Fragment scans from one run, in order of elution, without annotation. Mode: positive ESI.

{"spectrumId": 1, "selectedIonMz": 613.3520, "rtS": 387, "mass_to_charge": [95.048, 102.066, 131.069, 133.086, 134.090, 147.081, 155.100, 175.095, 177.112, 178.115, 188.104, 199.125, 201.112, 221.139, 268.100, 325.174, 326.175, 327.202, 331.178, 401.120, 459.282, 613.356], "relInt": [5, 7, 7, 100, 5, 9, 5, 7, 51, 6, 5, 7, 5, 14, 5, 6, 6, 5, 5, 8, 6, 10]}

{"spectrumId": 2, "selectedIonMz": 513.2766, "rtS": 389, "mass_to_charge": [102.067, 117.089, 124.080, 133.085, 144.076, 146.093, 155.098, 166.090, 177.112, 188.103, 199.125, 210.115, 221.139, 232.129, 243.149, 254.141, 265.165, 505.952, 506.291, 511.277, 511.613, 513.282], "relInt": [10, 4, 15, 59, 39, 11, 17, 38, 40, 22, 12, 19, 11, 12, 7, 9, 7, 5, 5, 10, 12, 100]}

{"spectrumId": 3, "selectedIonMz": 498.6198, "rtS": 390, "mass_to_charge": [102.066, 103.038, 124.079, 131.068, 133.085, 134.088, 144.076, 146.093, 155.098, 166.091, 168.106, 177.112, 188.103, 199.125, 210.116, 221.138, 232.129, 243.151, 254.143, 265.163, 276.155, 421.086], "relInt": [28, 7, 30, 6, 100, 6, 45, 11, 27, 47, 10, 54, 34, 27, 27, 25, 25, 13, 18, 10, 10, 6]}

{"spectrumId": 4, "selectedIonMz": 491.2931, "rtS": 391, "mass_to_charge": [102.066, 124.080, 131.070, 133.086, 134.088, 146.093, 155.098, 175.097, 177.112, 199.125, 211.144, 221.091, 221.138, 243.151, 265.164, 349.205, 391.156, 459.191, 460.195, 487.187, 488.191, 489.189], "relInt": [38, 48, 5, 100, 7, 20, 42, 7, 68, 26, 8, 9, 34, 14, 14, 6, 5, 21, 14, 17, 20, 9]}

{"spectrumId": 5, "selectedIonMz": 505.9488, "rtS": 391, "mass_to_charge": [102.066, 111.071, 117.090, 124.080, 131.069, 133.085, 134.088, 144.076, 146.093, 155.098, 166.090, 168.107, 175.096, 177.112, 178.115, 188.102, 190.119, 199.126, 221.138, 243.151, 265.164, 309.191], "relInt": [32, 5, 4, 35, 4, 100, 5, 4, 21, 39, 3, 10, 4, 71, 4, 3, 5, 32, 35, 16, 14, 4]}

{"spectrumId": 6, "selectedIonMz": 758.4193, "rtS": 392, "mass_to_charge": [102.066, 103.036, 117.089, 124.079, 131.068, 133.085, 134.088, 144.075, 146.095, 155.098, 166.089, 175.097, 177.112, 188.105, 190.120, 199.126, 219.122, 221.137, 243.152, 265.163, 309.192, 430.147], "relInt": [15, 6, 8, 20, 7, 100, 13, 7, 9, 19, 6, 9, 71, 8, 12, 19, 6, 27, 14, 15, 7, 7]}

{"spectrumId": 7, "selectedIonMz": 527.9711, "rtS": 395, "mass_to_charge": [102.066, 117.090, 124.080, 133.085, 144.076, 146.092, 155.098, 166.090, 168.107, 177.112, 188.103, 199.124, 210.117, 221.138, 232.129, 243.150, 254.142, 265.165, 276.153, 287.171, 449.190, 527.976], "relInt": [28, 6, 26, 100, 24, 13, 19, 32, 11, 51, 31, 20, 22, 24, 17, 10, 14, 15, 6, 7, 6, 10]}

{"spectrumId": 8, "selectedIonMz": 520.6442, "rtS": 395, "mass_to_charge": [102.066, 111.072, 117.090, 124.080, 131.069, 133.085, 134.087, 146.093, 155.098, 168.106, 175.097, 177.112, 190.120, 199.125, 221.138, 222.140, 243.151, 265.165, 287.180, 309.191, 449.193, 479.185], "relInt": [33, 5, 3, 32, 4, 100, 5, 23, 38, 8, 5, 69, 8, 29, 32, 4, 21, 15, 3, 7, 2, 3]}

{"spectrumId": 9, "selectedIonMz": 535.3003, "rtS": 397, "mass_to_charge": [102.066, 111.072, 117.090, 124.080, 131.070, 133.085, 134.088, 146.093, 155.098, 168.107, 175.096, 177.112, 178.116, 190.120, 199.125, 210.116, 221.138, 243.152, 265.164, 287.180, 309.192, 449.190], "relInt": [36, 5, 5, 40, 4, 100, 4, 29, 44, 11, 4, 71, 4, 5, 39, 4, 47, 20, 14, 4, 6, 4]}

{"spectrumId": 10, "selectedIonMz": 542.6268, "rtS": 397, "mass_to_charge": [102.066, 117.090, 124.080, 131.069, 133.085, 134.088, 144.076, 146.093, 155.099, 166.090, 168.107, 177.112, 188.103, 199.125, 210.116, 221.138, 232.129, 243.151, 254.143, 265.165, 276.156, 309.190], "relInt": [32, 10, 34, 7, 100, 8, 41, 25, 21, 34, 19, 67, 33, 32, 29, 30, 30, 14, 13, 16, 13, 8]}

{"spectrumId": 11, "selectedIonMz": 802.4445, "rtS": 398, "mass_to_charge": [102.067, 113.061, 124.079, 133.085, 134.088, 146.094, 155.096, 161.117, 177.111, 178.115, 183.081, 221.140, 265.162, 283.174, 309.190, 371.226, 449.193, 467.199, 489.186, 490.190, 505.151, 802.450], "relInt": [10, 7, 12, 100, 7, 9, 12, 7, 30, 7, 11, 15, 14, 8, 7, 10, 25, 14, 44, 8, 9, 24]}

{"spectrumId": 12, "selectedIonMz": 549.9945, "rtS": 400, "mass_to_charge": [102.066, 111.071, 117.090, 124.080, 131.070, 133.085, 134.089, 146.093, 155.098, 166.090, 168.107, 175.096, 177.112, 178.116, 190.120, 199.125, 212.131, 221.138, 222.142, 243.151, 265.164, 309.190], "relInt": [32, 4, 5, 34, 6, 100, 6, 25, 39, 4, 11, 4, 61, 4, 7, 33, 3, 34, 3, 26, 12, 5]}

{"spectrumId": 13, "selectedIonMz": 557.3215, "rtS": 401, "mass_to_charge": [102.066, 103.037, 124.080, 131.068, 133.085, 144.076, 145.074, 146.093, 155.098, 166.090, 168.108, 177.112, 178.115, 188.103, 199.125, 210.117, 221.139, 232.131, 243.152, 254.145, 265.164, 276.155], "relInt": [24, 12, 30, 11, 100, 42, 8, 32, 32, 50, 16, 71, 8, 33, 32, 16, 32, 13, 24, 19, 12, 13]}

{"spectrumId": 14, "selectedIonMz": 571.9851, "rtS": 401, "mass_to_charge": [102.066, 124.080, 133.085, 144.076, 146.093, 155.098, 166.090, 168.107, 177.112, 188.103, 190.119, 199.125, 210.116, 221.138, 232.130, 243.152, 254.142, 265.164, 276.155, 298.167, 570.336, 571.985], "relInt": [20, 30, 100, 36, 19, 19, 45, 14, 58, 34, 6, 18, 24, 31, 20, 15, 17, 18, 11, 5, 6, 25]}

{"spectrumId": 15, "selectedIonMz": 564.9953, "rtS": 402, "mass_to_charge": [102.066, 117.090, 123.059, 124.079, 131.070, 133.085, 134.088, 145.073, 146.093, 155.098, 168.107, 175.096, 177.112, 178.115, 188.103, 190.120, 199.125, 221.139, 243.151, 265.165, 282.110, 309.193], "relInt": [38, 7, 4, 35, 10, 100, 7, 4, 32, 56, 15, 6, 90, 9, 8, 10, 49, 39, 24, 25, 5, 6]}

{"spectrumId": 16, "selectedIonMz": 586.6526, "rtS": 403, "mass_to_charge": [102.066, 124.080, 133.085, 134.088, 144.076, 146.093, 155.099, 166.090, 168.107, 177.112, 188.103, 199.126, 210.115, 221.139, 232.129, 243.151, 254.143, 265.164, 276.155, 287.170, 303.099, 586.660], "relInt": [15, 26, 100, 7, 37, 21, 16, 41, 8, 63, 31, 15, 30, 35, 25, 17, 23, 8, 13, 9, 11, 32]}

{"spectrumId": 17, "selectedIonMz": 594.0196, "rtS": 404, "mass_to_charge": [102.066, 117.090, 124.080, 131.070, 133.085, 134.088, 144.076, 146.093, 155.099, 166.090, 168.107, 175.096, 177.112, 188.103, 190.120, 199.125, 221.138, 232.130, 243.152, 265.164, 287.179, 309.191], "relInt": [34, 5, 31, 5, 100, 4, 6, 17, 42, 6, 10, 5, 69, 5, 4, 28, 39, 4, 22, 18, 6, 6]}

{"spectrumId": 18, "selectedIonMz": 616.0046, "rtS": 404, "mass_to_charge": [102.066, 117.090, 124.079, 133.085, 134.089, 144.077, 146.093, 155.100, 166.090, 168.107, 177.112, 188.103, 199.125, 210.116, 221.138, 232.129, 243.150, 254.142, 265.164, 276.155, 614.352, 616.010], "relInt": [15, 6, 15, 60, 4, 25, 11, 9, 35, 5, 34, 23, 10, 21, 19, 16, 9, 11, 6, 8, 12, 100]}

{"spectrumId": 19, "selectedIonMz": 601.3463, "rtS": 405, "mass_to_charge": [102.066, 117.091, 124.079, 133.085, 144.076, 146.094, 155.099, 166.090, 168.107, 177.112, 188.103, 199.125, 210.116, 221.138, 232.129, 243.151, 254.142, 265.164, 276.155, 287.168, 301.843, 309.190], "relInt": [19, 7, 24, 100, 44, 22, 23, 44, 13, 64, 31, 18, 22, 31, 21, 15, 17, 12, 8, 8, 7, 8]}

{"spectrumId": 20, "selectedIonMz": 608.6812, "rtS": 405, "mass_to_charge": [102.066, 117.090, 124.080, 131.069, 133.085, 134.088, 144.076, 146.093, 155.098, 166.090, 168.107, 175.096, 177.112, 188.103, 199.125, 221.138, 232.130, 243.151, 254.142, 265.165, 287.178, 309.190], "relInt": [25, 8, 29, 5, 100, 6, 7, 20, 41, 8, 11, 5, 67, 6, 30, 36, 5, 23, 4, 17, 5, 6]}

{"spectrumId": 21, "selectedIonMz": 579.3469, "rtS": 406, "mass_to_charge": [102.066, 124.079, 133.085, 145.073, 146.092, 155.099, 157.066, 168.108, 170.081, 175.096, 177.112, 178.114, 183.079, 188.102, 199.124, 221.138, 243.149, 265.164, 287.125, 303.099, 315.122, 576.984], "relInt": [14, 30, 100, 7, 18, 36, 5, 7, 9, 8, 57, 14, 7, 5, 27, 31, 12, 27, 6, 24, 9, 5]}

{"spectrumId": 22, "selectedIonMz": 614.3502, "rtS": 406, "mass_to_charge": [102.066, 124.080, 133.085, 134.088, 144.076, 146.093, 155.098, 166.090, 168.106, 177.112, 188.103, 199.125, 210.116, 221.138, 232.129, 243.151, 254.143, 265.165, 276.155, 287.170, 301.842, 614.357], "relInt": [18, 23, 100, 7, 38, 23, 23, 36, 10, 59, 44, 14, 24, 27, 22, 13, 18, 12, 8, 8, 8, 10]}

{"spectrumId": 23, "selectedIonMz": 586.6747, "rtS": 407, "mass_to_charge": [102.067, 117.090, 123.061, 124.080, 133.086, 144.077, 145.072, 146.093, 155.098, 166.089, 175.095, 177.112, 199.125, 221.138, 287.127, 303.100, 304.103, 304.177, 321.143, 326.158, 327.160, 584.221], "relInt": [27, 11, 11, 22, 51, 12, 16, 15, 31, 14, 7, 47, 13, 15, 12, 30, 12, 11, 17, 100, 9, 24]}

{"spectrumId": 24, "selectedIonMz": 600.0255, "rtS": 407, "mass_to_charge": [102.067, 103.038, 124.080, 133.085, 134.043, 144.076, 145.076, 146.093, 155.099, 166.090, 170.081, 177.111, 188.094, 199.126, 210.116, 219.124, 221.139, 232.130, 250.093, 304.176, 340.259, 467.366], "relInt": [17, 15, 19, 100, 8, 25, 8, 15, 32, 21, 40, 58, 34, 13, 11, 10, 14, 16, 15, 10, 15, 9]}

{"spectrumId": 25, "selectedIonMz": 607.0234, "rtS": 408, "mass_to_charge": [102.067, 117.090, 124.080, 131.068, 133.085, 134.089, 144.078, 146.093, 155.099, 166.091, 168.106, 177.112, 190.120, 199.125, 210.115, 212.130, 219.121, 221.138, 243.152, 265.165, 309.188, 326.159], "relInt": [21, 12, 35, 6, 100, 5, 6, 27, 41, 7, 12, 73, 6, 27, 6, 6, 6, 37, 29, 15, 7, 6]}

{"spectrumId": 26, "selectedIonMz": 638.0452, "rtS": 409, "mass_to_charge": [102.066, 117.090, 124.080, 131.070, 133.085, 144.076, 146.093, 155.098, 166.090, 168.106, 177.112, 178.115, 188.103, 190.121, 199.125, 210.117, 221.138, 243.151, 265.165, 287.177, 309.191, 353.216], "relInt": [24, 7, 31, 6, 100, 7, 15, 32, 9, 10, 78, 5, 6, 5, 29, 6, 45, 23, 22, 7, 6, 5]}

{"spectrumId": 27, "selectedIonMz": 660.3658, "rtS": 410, "mass_to_charge": [102.066, 117.090, 124.079, 133.085, 144.076, 146.093, 155.099, 166.090, 168.107, 177.112, 188.103, 199.126, 210.116, 221.138, 232.130, 243.150, 254.143, 265.164, 276.156, 658.384, 658.717, 660.370], "relInt": [19, 14, 20, 100, 41, 19, 21, 41, 8, 54, 42, 18, 26, 26, 22, 8, 20, 11, 11, 17, 16, 95]}

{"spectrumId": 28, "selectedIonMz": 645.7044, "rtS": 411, "mass_to_charge": [102.067, 117.091, 124.079, 131.068, 133.085, 144.077, 146.093, 155.099, 166.090, 168.107, 177.112, 188.103, 190.120, 199.124, 210.117, 221.138, 232.128, 243.151, 254.142, 265.164, 309.192, 644.062], "relInt": [22, 9, 23, 7, 100, 34, 22, 20, 31, 13, 61, 22, 6, 17, 21, 38, 18, 21, 22, 12, 7, 8]}

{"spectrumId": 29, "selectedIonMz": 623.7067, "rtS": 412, "mass_to_charge": [102.066, 120.079, 124.080, 133.085, 146.093, 155.099, 166.089, 168.105, 177.112, 199.125, 221.093, 221.140, 233.165, 243.153, 261.160, 265.165, 275.172, 359.085, 388.255, 492.317, 492.814, 548.862], "relInt": [31, 43, 31, 100, 21, 30, 18, 18, 56, 39, 15, 28, 61, 17, 38, 27, 23, 23, 51, 33, 20, 30]}

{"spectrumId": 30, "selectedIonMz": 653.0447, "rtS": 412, "mass_to_charge": [102.066, 117.090, 124.080, 131.070, 133.085, 134.088, 144.075, 146.093, 155.098, 166.089, 168.107, 175.096, 177.112, 178.114, 190.119, 199.125, 221.138, 243.152, 265.164, 287.176, 309.189, 392.253], "relInt": [20, 8, 32, 7, 100, 6, 6, 20, 32, 8, 9, 7, 66, 5, 5, 29, 37, 23, 13, 7, 6, 7]}

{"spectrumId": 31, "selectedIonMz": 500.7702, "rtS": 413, "mass_to_charge": [102.066, 111.072, 117.090, 124.080, 131.070, 133.085, 134.088, 144.076, 146.093, 155.099, 166.089, 168.107, 175.096, 177.112, 188.103, 190.120, 199.125, 210.116, 221.138, 243.152, 265.164, 309.190], "relInt": [44, 3, 4, 47, 3, 100, 6, 5, 27, 32, 6, 15, 3, 61, 4, 6, 24, 3, 26, 12, 10, 5]}

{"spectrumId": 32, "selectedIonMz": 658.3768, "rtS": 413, "mass_to_charge": [102.066, 117.089, 124.080, 133.085, 134.088, 144.076, 146.093, 155.098, 166.090, 168.107, 177.112, 188.103, 199.124, 210.117, 221.139, 232.128, 243.150, 254.142, 261.158, 265.163, 392.253, 449.192], "relInt": [27, 11, 18, 100, 9, 31, 18, 24, 29, 13, 58, 23, 24, 19, 42, 23, 22, 26, 16, 16, 36, 9]}

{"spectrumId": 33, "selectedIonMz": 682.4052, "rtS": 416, "mass_to_charge": [102.066, 117.090, 124.080, 131.070, 133.085, 146.092, 155.099, 168.106, 177.112, 190.119, 199.125, 210.116, 221.139, 243.151, 265.165, 287.176, 309.189, 326.244, 340.258, 392.252, 439.327, 453.342], "relInt": [30, 7, 37, 8, 100, 21, 34, 8, 67, 7, 30, 11, 48, 21, 13, 11, 7, 9, 6, 12, 9, 10]}

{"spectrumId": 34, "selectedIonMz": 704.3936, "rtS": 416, "mass_to_charge": [102.066, 124.080, 133.085, 144.076, 146.093, 155.098, 166.090, 168.107, 177.112, 188.103, 199.125, 210.116, 221.138, 232.129, 243.151, 254.142, 265.165, 276.154, 298.169, 702.405, 702.751, 704.398], "relInt": [21, 18, 100, 31, 15, 17, 49, 11, 63, 49, 16, 36, 33, 27, 19, 25, 17, 10, 11, 11, 10, 49]}

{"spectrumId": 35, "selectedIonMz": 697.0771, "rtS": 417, "mass_to_charge": [102.066, 117.090, 124.080, 131.069, 133.085, 134.089, 144.076, 146.094, 155.098, 166.089, 168.108, 175.096, 177.112, 188.103, 199.125, 210.116, 221.138, 232.129, 243.151, 265.165, 309.191, 353.218], "relInt": [23, 9, 27, 9, 100, 9, 7, 20, 40, 8, 11, 7, 67, 6, 35, 11, 42, 6, 27, 18, 9, 7]}

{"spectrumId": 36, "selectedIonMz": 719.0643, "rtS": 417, "mass_to_charge": [102.065, 124.080, 133.085, 144.076, 146.093, 155.097, 166.090, 168.107, 177.112, 188.103, 199.124, 210.116, 221.139, 232.129, 243.151, 254.141, 265.164, 276.155, 298.171, 717.085, 717.416, 719.073], "relInt": [14, 20, 100, 26, 21, 17, 36, 13, 73, 39, 15, 21, 27, 19, 16, 29, 9, 13, 9, 11, 18, 74]}

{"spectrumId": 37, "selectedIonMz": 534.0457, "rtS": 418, "mass_to_charge": [102.066, 111.072, 117.090, 124.080, 131.070, 133.085, 134.088, 144.076, 146.093, 155.098, 166.090, 168.107, 177.112, 178.115, 188.103, 190.119, 199.125, 210.116, 221.138, 243.152, 265.164, 309.191], "relInt": [42, 4, 5, 44, 6, 100, 5, 6, 29, 36, 7, 15, 65, 4, 5, 6, 25, 5, 30, 12, 13, 5]}

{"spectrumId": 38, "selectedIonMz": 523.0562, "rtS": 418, "mass_to_charge": [102.066, 117.090, 124.080, 131.069, 133.085, 134.088, 144.077, 146.093, 155.098, 166.090, 168.106, 175.095, 177.112, 178.115, 188.102, 190.121, 199.125, 212.132, 221.139, 243.151, 265.165, 309.190], "relInt": [49, 5, 50, 6, 100, 10, 11, 30, 50, 6, 14, 7, 82, 6, 6, 6, 33, 6, 42, 16, 20, 8]}

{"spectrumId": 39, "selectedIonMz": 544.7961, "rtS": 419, "mass_to_charge": [102.066, 117.090, 124.080, 131.069, 133.085, 134.089, 144.076, 146.093, 155.098, 166.090, 168.107, 175.096, 177.112, 178.116, 188.103, 190.120, 199.125, 210.116, 221.139, 243.151, 265.165, 309.191], "relInt": [48, 5, 45, 5, 100, 5, 7, 31, 34, 7, 14, 5, 66, 5, 5, 8, 25, 4, 33, 13, 17, 5]}

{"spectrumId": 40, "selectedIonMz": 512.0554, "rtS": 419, "mass_to_charge": [102.066, 111.072, 124.080, 133.085, 134.088, 136.080, 144.077, 146.093, 155.098, 166.091, 168.106, 177.112, 188.102, 199.125, 210.117, 221.140, 232.130, 243.151, 265.165, 287.129, 309.190, 435.294], "relInt": [50, 12, 61, 100, 8, 8, 28, 41, 35, 11, 14, 79, 8, 21, 11, 15, 9, 22, 8, 9, 13, 7]}

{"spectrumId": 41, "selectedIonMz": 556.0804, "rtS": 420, "mass_to_charge": [102.066, 117.090, 124.080, 131.070, 133.085, 134.088, 144.076, 146.093, 155.098, 166.091, 168.107, 175.096, 177.112, 188.103, 190.120, 199.125, 210.116, 221.139, 232.130, 243.151, 265.165, 309.191], "relInt": [35, 5, 41, 5, 100, 5, 9, 31, 35, 8, 16, 4, 63, 7, 7, 28, 5, 32, 5, 14, 15, 6]}

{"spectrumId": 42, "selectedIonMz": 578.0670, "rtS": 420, "mass_to_charge": [102.066, 124.080, 133.085, 144.076, 146.093, 155.098, 166.090, 168.107, 177.112, 188.103, 199.125, 210.116, 221.118, 221.138, 232.129, 235.793, 254.143, 265.143, 265.165, 276.156, 298.170, 578.072], "relInt": [34, 45, 100, 44, 23, 24, 51, 17, 71, 44, 20, 30, 11, 26, 24, 12, 17, 10, 12, 13, 10, 77]}

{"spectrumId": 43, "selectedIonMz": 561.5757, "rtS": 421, "mass_to_charge": [102.066, 111.071, 124.080, 133.085, 144.076, 146.093, 155.098, 166.090, 168.107, 177.112, 188.103, 190.120, 199.125, 210.116, 221.138, 232.129, 243.151, 254.142, 265.165, 276.155, 287.170, 301.844], "relInt": [37, 6, 45, 100, 27, 31, 31, 23, 12, 66, 18, 9, 23, 16, 31, 10, 18, 8, 14, 8, 6, 6]}

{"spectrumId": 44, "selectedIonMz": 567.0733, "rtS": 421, "mass_to_charge": [102.066, 117.090, 124.080, 131.069, 133.085, 144.076, 146.093, 155.098, 166.090, 168.107, 177.112, 178.115, 188.103, 190.120, 199.125, 210.116, 221.139, 232.129, 243.151, 265.164, 279.841, 309.190], "relInt": [40, 5, 48, 5, 100, 9, 29, 34, 8, 15, 66, 5, 8, 6, 26, 5, 32, 5, 15, 16, 4, 6]}

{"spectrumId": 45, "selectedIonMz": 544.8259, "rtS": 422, "mass_to_charge": [102.066, 111.071, 117.090, 124.079, 133.085, 134.090, 144.076, 146.093, 147.079, 155.098, 168.106, 177.112, 188.104, 190.121, 199.125, 210.116, 221.138, 243.151, 254.141, 265.164, 282.166, 309.194], "relInt": [29, 6, 5, 51, 100, 6, 10, 32, 10, 36, 13, 58, 14, 8, 20, 10, 29, 20, 5, 17, 5, 6]}

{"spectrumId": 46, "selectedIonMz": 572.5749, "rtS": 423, "mass_to_charge": [102.066, 117.089, 124.080, 131.069, 133.085, 144.076, 146.093, 155.098, 166.090, 168.107, 175.095, 177.112, 188.103, 190.120, 199.125, 210.116, 221.138, 232.129, 243.151, 254.143, 265.165, 309.190], "relInt": [33, 7, 44, 4, 100, 19, 33, 29, 23, 13, 4, 59, 20, 10, 28, 13, 34, 12, 16, 7, 13, 6]}

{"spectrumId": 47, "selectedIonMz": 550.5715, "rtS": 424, "mass_to_charge": [102.066, 111.073, 124.080, 131.069, 133.085, 134.088, 144.077, 146.093, 155.099, 166.091, 168.107, 177.112, 188.102, 190.119, 199.125, 210.117, 221.139, 232.130, 243.153, 246.146, 548.305, 548.860], "relInt": [32, 10, 33, 7, 100, 7, 20, 27, 20, 20, 12, 61, 14, 9, 20, 6, 26, 9, 10, 6, 6, 9]}

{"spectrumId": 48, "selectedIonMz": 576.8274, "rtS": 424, "mass_to_charge": [102.066, 117.090, 124.080, 131.069, 133.085, 134.089, 144.077, 146.093, 155.099, 166.090, 168.107, 175.096, 177.112, 178.116, 188.103, 190.119, 199.125, 212.133, 221.138, 243.152, 265.164, 309.192], "relInt": [47, 8, 49, 7, 100, 5, 6, 30, 40, 7, 15, 5, 68, 5, 5, 8, 29, 6, 40, 20, 16, 6]}

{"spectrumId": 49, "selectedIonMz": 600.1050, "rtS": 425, "mass_to_charge": [102.066, 111.071, 117.090, 124.080, 131.069, 133.085, 144.076, 146.093, 155.098, 166.090, 168.107, 175.096, 177.112, 188.103, 190.119, 199.125, 210.116, 221.138, 232.130, 243.151, 265.164, 309.190], "relInt": [35, 5, 6, 43, 7, 100, 10, 29, 33, 11, 15, 5, 64, 9, 7, 25, 7, 34, 6, 16, 15, 8]}

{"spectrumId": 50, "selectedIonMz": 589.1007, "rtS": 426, "mass_to_charge": [102.066, 111.072, 117.090, 124.079, 131.069, 133.085, 134.088, 144.077, 146.093, 155.098, 166.090, 168.107, 175.095, 177.112, 190.120, 199.125, 210.115, 212.132, 221.138, 243.151, 265.164, 309.190], "relInt": [39, 5, 6, 46, 5, 100, 6, 6, 31, 30, 6, 17, 5, 62, 8, 28, 5, 5, 36, 17, 14, 6]}

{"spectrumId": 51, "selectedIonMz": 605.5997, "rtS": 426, "mass_to_charge": [102.066, 117.090, 124.080, 133.085, 144.076, 146.093, 155.099, 166.090, 168.107, 177.112, 188.103, 190.120, 199.124, 210.116, 221.138, 232.129, 243.151, 254.142, 265.165, 276.156, 287.169, 301.843], "relInt": [33, 8, 38, 100, 28, 29, 23, 28, 13, 60, 24, 7, 23, 17, 29, 12, 15, 9, 12, 6, 6, 8]}

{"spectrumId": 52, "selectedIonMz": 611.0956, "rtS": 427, "mass_to_charge": [102.066, 117.090, 124.080, 131.069, 133.085, 144.076, 146.093, 155.098, 166.090, 168.107, 175.097, 177.112, 188.103, 190.120, 199.125, 210.116, 221.138, 232.130, 243.151, 265.165, 309.190, 611.091], "relInt": [40, 7, 41, 7, 100, 10, 32, 33, 11, 16, 6, 65, 9, 7, 26, 7, 36, 6, 15, 16, 6, 6]}

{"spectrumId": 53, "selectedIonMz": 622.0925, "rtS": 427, "mass_to_charge": [102.066, 117.090, 124.080, 131.069, 133.085, 134.089, 144.076, 146.093, 155.098, 166.090, 168.107, 177.112, 188.103, 190.120, 199.125, 210.116, 221.139, 232.129, 243.151, 254.143, 265.164, 622.098], "relInt": [35, 7, 40, 7, 100, 5, 16, 25, 33, 15, 17, 64, 13, 8, 24, 10, 27, 9, 17, 6, 15, 13]}

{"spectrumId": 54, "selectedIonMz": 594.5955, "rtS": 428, "mass_to_charge": [102.066, 117.090, 124.080, 131.070, 133.085, 144.076, 146.092, 155.098, 166.090, 168.106, 177.112, 188.102, 190.121, 199.125, 210.116, 212.132, 221.138, 232.128, 243.151, 254.141, 265.165, 309.191], "relInt": [37, 7, 41, 6, 100, 16, 35, 32, 14, 23, 75, 11, 9, 28, 11, 5, 28, 8, 12, 10, 14, 9]}

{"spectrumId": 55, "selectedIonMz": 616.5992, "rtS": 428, "mass_to_charge": [102.066, 117.090, 124.080, 131.069, 133.085, 144.076, 146.093, 155.098, 166.090, 168.107, 177.112, 188.103, 190.120, 199.125, 210.116, 212.132, 221.138, 232.129, 243.151, 254.142, 265.165, 309.189], "relInt": [31, 7, 45, 7, 100, 17, 26, 28, 21, 19, 66, 20, 9, 19, 14, 5, 33, 11, 12, 10, 21, 9]}

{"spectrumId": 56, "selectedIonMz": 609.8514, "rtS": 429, "mass_to_charge": [102.066, 117.090, 124.079, 131.070, 133.085, 134.088, 144.076, 146.093, 155.099, 166.090, 168.107, 175.097, 177.112, 188.103, 190.120, 199.125, 212.133, 221.138, 232.130, 243.151, 265.166, 309.191], "relInt": [33, 8, 42, 6, 100, 6, 5, 32, 33, 10, 18, 6, 67, 7, 10, 29, 6, 37, 5, 20, 18, 6]}

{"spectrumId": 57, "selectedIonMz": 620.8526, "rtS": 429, "mass_to_charge": [102.066, 117.090, 124.080, 131.070, 133.085, 134.088, 144.076, 146.093, 155.098, 166.090, 168.107, 177.112, 188.104, 190.120, 199.125, 212.133, 221.139, 232.129, 243.152, 265.164, 287.175, 309.192], "relInt": [34, 9, 48, 5, 100, 5, 8, 34, 38, 10, 17, 69, 6, 10, 28, 4, 36, 5, 17, 19, 4, 5]}

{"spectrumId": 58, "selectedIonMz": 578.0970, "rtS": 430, "mass_to_charge": [102.066, 117.091, 124.080, 131.069, 133.085, 144.076, 146.093, 155.098, 166.090, 168.107, 177.113, 188.103, 190.120, 199.125, 221.139, 243.152, 265.165, 287.169, 297.151, 303.099, 371.221, 460.274], "relInt": [32, 10, 61, 9, 100, 18, 24, 33, 12, 17, 71, 14, 10, 34, 34, 17, 17, 12, 13, 21, 9, 9]}

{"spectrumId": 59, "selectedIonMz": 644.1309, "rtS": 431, "mass_to_charge": [102.066, 117.090, 124.080, 131.070, 133.085, 134.088, 144.076, 146.093, 155.098, 166.090, 168.107, 177.112, 188.103, 190.120, 199.125, 210.116, 221.138, 232.129, 243.151, 254.143, 265.164, 309.191], "relInt": [33, 9, 41, 6, 100, 7, 12, 26, 30, 12, 15, 66, 9, 8, 24, 8, 40, 7, 21, 5, 18, 9]}

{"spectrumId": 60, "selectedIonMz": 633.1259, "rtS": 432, "mass_to_charge": [102.066, 117.090, 124.080, 131.069, 133.085, 144.077, 146.093, 155.099, 166.089, 168.107, 177.112, 188.103, 190.120, 199.126, 210.116, 212.133, 221.139, 232.130, 243.151, 265.164, 287.175, 309.190], "relInt": [36, 11, 39, 9, 100, 11, 37, 34, 10, 16, 71, 8, 7, 26, 11, 6, 36, 7, 19, 14, 7, 10]}

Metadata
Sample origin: Photorhabdus or Xenorhabdus
Instrument: impact
Preparation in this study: Bacterial cultures grown in two media, extracted with methanol, analysed by LC-MS/MS on a Bruker impact qTOF.
Sample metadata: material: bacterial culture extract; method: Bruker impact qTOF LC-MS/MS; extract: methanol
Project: PhotoXeno Thai screen
